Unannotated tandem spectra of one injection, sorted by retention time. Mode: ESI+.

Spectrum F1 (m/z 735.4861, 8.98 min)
mass Relative
419.2256 1
559.2109 1
730.1429 1
735.4835 100

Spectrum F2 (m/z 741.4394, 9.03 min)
mass Relative
79.9478 6
89.0594 15
124.9131 7
125.8798 7
149.0946 11
159.0889 7
173.0953 7
184.0722 21
185.0760 6
195.0023 11
281.2852 6
290.8862 6
321.2418 11
322.2409 6
326.2855 6
334.0699 6
391.1957 7
405.7834 6
428.3985 7
603.9708 7
638.6284 7
741.4306 100

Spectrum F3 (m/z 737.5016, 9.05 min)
mass Relative
184.0720 1
737.4989 100

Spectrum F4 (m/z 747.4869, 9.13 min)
mass Relative
184.0727 1
419.2224 1
713.4349 1
747.4836 100

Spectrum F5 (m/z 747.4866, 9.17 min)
mass Relative
184.0730 1
419.2222 1
713.4419 1
717.4572 1
747.4845 100

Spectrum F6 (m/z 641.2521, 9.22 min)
mass Relative
367.1115 5
455.1635 12
499.3592 4
513.3382 100
561.3950 30

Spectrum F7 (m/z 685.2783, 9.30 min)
mass Relative
261.1300 8
305.1562 9
367.1113 11
371.0314 18
499.1897 11
543.3865 7
557.3641 100
558.3672 19
605.4213 31
606.4231 5

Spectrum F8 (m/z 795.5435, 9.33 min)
mass Relative
124.9994 1
184.0732 1
795.5421 100

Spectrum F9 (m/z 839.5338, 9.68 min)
mass Relative
839.5304 100

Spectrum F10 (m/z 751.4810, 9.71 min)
mass Relative
751.4783 100

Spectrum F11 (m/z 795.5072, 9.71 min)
mass Relative
104.1064 1
184.0723 1
795.5038 100

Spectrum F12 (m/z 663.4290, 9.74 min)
mass Relative
663.4263 100

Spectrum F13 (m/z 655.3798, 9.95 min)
mass Relative
323.0853 5
367.1113 11
411.1371 6
455.1635 53
456.1667 10
487.3584 4
513.3738 13
514.3777 3
527.3538 8
528.3567 4
575.4105 84
576.4138 27
577.4166 3
637.3661 8
655.3766 100

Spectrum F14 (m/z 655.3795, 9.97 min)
mass Relative
323.0858 5
367.1117 12
411.1378 6
455.1640 54
456.1674 9
487.3596 4
513.3749 11
527.3534 12
528.3571 6
575.4111 79
576.4146 26
637.3666 7
655.3773 100

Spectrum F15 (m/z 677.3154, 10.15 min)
mass Relative
124.9993 1
169.0255 1
184.0719 1
415.1905 1
477.1320 1
557.3637 4
558.3663 1
677.3129 100

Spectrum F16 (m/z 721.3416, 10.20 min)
mass Relative
124.9992 1
521.1573 1
601.3913 3
602.3951 1
721.3383 100

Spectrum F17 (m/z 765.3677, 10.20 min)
mass Relative
104.1066 1
645.4156 3
646.4225 1
765.3642 100

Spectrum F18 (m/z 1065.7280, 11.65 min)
mass Relative
1065.7223 100
1065.9171 4
1066.0055 3

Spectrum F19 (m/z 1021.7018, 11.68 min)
mass Relative
1021.6974 100
1021.8787 5
1021.9625 4

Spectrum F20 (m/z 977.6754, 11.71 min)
mass Relative
977.6711 100
977.8441 4
977.9207 4

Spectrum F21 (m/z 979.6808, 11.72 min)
mass Relative
977.6710 100
977.8386 5
977.9205 4
979.6768 70

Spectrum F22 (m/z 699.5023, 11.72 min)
mass Relative
499.3243 1
699.4996 100

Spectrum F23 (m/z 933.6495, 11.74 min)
mass Relative
933.6450 100
933.8014 5
933.8779 4

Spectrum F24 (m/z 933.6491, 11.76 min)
mass Relative
933.6446 100
933.8013 5
933.8783 4

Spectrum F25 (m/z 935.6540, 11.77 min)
mass Relative
659.3569 4
933.6451 73
935.6512 100

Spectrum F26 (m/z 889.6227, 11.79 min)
mass Relative
889.6194 100
889.8362 3

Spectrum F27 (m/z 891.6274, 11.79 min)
mass Relative
889.6192 100
891.6250 91

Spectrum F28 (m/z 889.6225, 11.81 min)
mass Relative
889.6191 100
889.7665 4
889.8364 4

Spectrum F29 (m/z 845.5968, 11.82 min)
mass Relative
845.5925 100

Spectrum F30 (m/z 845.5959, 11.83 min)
mass Relative
845.5933 100

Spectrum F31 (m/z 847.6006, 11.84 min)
mass Relative
845.5927 100
845.7282 4
847.5986 86

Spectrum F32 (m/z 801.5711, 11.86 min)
mass Relative
801.5672 100
801.6937 3
801.7531 3

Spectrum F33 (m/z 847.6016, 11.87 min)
mass Relative
57.0422 1
66.0560 1
71.0507 1
129.8649 1
131.0560 1
262.2219 1
271.0519 1
275.7426 1
320.2837 1
380.7185 1
606.6392 1
630.5568 1
630.6479 1
641.6144 1
847.5986 100

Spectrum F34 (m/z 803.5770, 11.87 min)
mass Relative
801.5668 100
803.5728 91

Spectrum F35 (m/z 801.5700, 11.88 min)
mass Relative
801.5674 100
801.6942 3
801.7532 3

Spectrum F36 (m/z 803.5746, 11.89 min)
mass Relative
801.5672 98
803.5729 100

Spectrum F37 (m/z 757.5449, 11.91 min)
mass Relative
757.5407 100

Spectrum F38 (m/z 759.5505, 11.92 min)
mass Relative
757.5411 63
759.5470 100

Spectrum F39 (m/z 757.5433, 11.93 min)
mass Relative
757.5405 100

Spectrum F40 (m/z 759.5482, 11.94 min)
mass Relative
757.5401 56
759.5463 100

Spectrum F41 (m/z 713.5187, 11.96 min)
mass Relative
713.5156 100

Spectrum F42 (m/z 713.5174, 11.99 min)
mass Relative
513.3382 1
713.5157 100

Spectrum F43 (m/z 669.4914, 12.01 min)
mass Relative
469.3126 1
669.4893 100

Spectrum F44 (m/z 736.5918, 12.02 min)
mass Relative
105.1243 9
227.2001 100
498.3738 13

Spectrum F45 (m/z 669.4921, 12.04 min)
mass Relative
669.4890 100
669.6307 3

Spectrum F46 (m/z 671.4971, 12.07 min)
mass Relative
670.4922 100
671.4950 94

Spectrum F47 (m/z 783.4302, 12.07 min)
mass Relative
270.9851 13
273.1793 10
329.0268 5
555.2190 100
556.2223 24
783.4272 44

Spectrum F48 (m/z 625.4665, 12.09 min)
mass Relative
625.4636 100

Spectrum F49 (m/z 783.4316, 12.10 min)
mass Relative
270.9853 11
273.1794 10
329.0264 5
555.2194 100
556.2227 25
557.2191 5
783.4277 44

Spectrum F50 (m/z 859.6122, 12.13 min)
mass Relative
659.4308 2
660.4319 1
859.6087 100

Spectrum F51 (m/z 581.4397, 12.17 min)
mass Relative
581.4375 100

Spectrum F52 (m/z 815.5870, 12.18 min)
mass Relative
615.4043 2
616.4040 1
815.5814 100

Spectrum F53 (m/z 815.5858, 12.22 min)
mass Relative
587.3732 1
615.4059 3
616.4101 1
815.5821 100

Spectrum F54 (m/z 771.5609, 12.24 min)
mass Relative
104.1065 1
571.3777 3
572.3841 1
771.5563 100

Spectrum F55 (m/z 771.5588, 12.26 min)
mass Relative
104.1065 1
571.3788 3
572.3818 1
771.5562 100

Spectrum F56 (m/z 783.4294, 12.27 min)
mass Relative
270.9850 11
273.1795 9
329.0270 5
555.2190 100
556.2222 23
783.4272 44

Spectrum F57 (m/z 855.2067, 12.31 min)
mass Relative
158.1623 5
212.0851 6
227.1996 28
241.2146 11
255.2304 11
297.1802 11
309.2711 8
309.7648 5
311.2914 6
342.4159 6
345.2019 5
355.2211 8
371.2167 17
373.2332 8
443.8034 5
498.6695 5
629.4151 38
636.4752 5
730.6277 5
795.4252 5
822.8013 5
855.2018 100

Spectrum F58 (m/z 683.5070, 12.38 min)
mass Relative
483.3282 1
683.5039 100

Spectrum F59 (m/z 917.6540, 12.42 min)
mass Relative
60.9417 1
77.9502 1
91.8971 1
100.0556 1
122.1348 1
124.0957 1
196.7854 1
256.1477 1
455.1117 1
470.2141 1
475.8897 1
508.3847 1
661.7563 1
717.4586 1
894.3221 1
917.6492 100

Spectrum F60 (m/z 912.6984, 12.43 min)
mass Relative
227.1998 100
241.2152 11
255.2310 99

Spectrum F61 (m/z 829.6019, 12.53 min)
mass Relative
629.4229 1
829.5977 100

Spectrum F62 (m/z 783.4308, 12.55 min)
mass Relative
227.1997 21
228.2029 4
270.9851 11
273.1789 8
329.0261 7
555.2186 100
556.2222 6
783.4272 41

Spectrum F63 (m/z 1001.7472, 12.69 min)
mass Relative
97.0593 1
108.9244 1
125.0798 1
167.9312 1
192.8193 1
194.7915 1
263.9460 1
291.2457 1
307.3624 1
351.7998 1
352.3750 1
413.4520 1
437.8254 1
469.4886 1
599.6260 1
650.6429 2
697.8717 1
701.4784 26
702.4833 11
703.4825 2
1001.7443 100

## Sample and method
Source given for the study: environmental samples
Instrument: LTQ Orbitrap Elite
Material: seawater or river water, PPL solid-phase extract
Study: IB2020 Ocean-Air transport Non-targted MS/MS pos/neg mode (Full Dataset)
